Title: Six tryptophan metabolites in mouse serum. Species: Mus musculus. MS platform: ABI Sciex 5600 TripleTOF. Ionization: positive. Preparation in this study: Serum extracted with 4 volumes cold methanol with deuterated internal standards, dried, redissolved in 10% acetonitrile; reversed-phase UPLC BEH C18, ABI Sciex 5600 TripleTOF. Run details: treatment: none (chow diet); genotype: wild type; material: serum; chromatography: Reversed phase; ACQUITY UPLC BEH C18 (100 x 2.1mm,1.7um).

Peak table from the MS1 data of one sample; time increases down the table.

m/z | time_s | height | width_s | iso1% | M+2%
754.5393 | 883 | 1.8e3 | 21 | - | -
781.0569 | 886 | 5.3e3 | 18 | - | -
757.1551 | 886 | 3.7e3 | 18 | - | -
725.5538 | 886 | 3.2e3 | 70 | - | -
608.4571 | 886 | 2.6e3 | 21 | - | -
798.5226 | 886 | 2.5e3 | 10 | - | -
812.6072 | 886 | 2.1e3 | 26 | - | -
794.5567 | 886 | 1.5e3 | 23 | - | -
400.7664 | 886 | 1.4e3 | 21 | - | -
816.6449 | 886 | 1.3e3 | 18 | - | -
343.2849 | 888 | 1.0e4 | 39 | 52 | -
786.5352 | 888 | 3.7e3 | 39 | 104 | -
787.5865 | 888 | 2.7e3 | 23 | - | -
770.5518 | 888 | 2.4e3 | 16 | - | -
777.5423 | 888 | 2.3e3 | 13 | - | -
800.5767 | 888 | 2.2e3 | 8 | - | -
854.5618 | 888 | 2.2e3 | 21 | - | -
823.5532 | 888 | 1.4e3 | 26 | - | -
608.3956 | 888 | 1.4e3 | 23 | - | -
789.5364 | 888 | 1.4e3 | 31 | - | -
703.5711 | 891 | 5.5e4 | 49 | 35 | 8
761.5758 | 891 | 1.7e4 | 65 | - | -
786.5270 | 891 | 4.0e3 | 23 | 96 | -
748.5247 | 891 | 3.2e3 | 10 | - | -
734.5582 | 891 | 2.9e3 | 23 | - | -
497.3482 | 891 | 2.5e3 | 31 | - | -
407.7465 | 894 | 5.2e3 | 36 | 51 | -
398.7610 | 894 | 3.6e3 | 65 | - | -
815.6338 | 894 | 3.4e3 | 26 | - | -
764.5354 | 894 | 2.8e3 | 26 | - | -
760.0205 | 894 | 2.4e3 | 28 | - | -
621.3931 | 894 | 2.0e3 | 16 | - | -
812.5447 | 894 | 2.0e3 | 39 | - | -
409.2494 | 894 | 1.7e3 | 26 | - | -
759.5701 | 896 | 7.4e5 | 80 | - | -
548.3681 | 896 | 4.1e4 | 8 | 31 | -
793.5786 | 896 | 4.4e3 | 21 | - | -
769.5585 | 896 | 4.1e3 | 18 | 58 | -
792.5761 | 896 | 2.4e3 | 13 | - | -
794.5653 | 896 | 1.7e3 | 26 | - | -
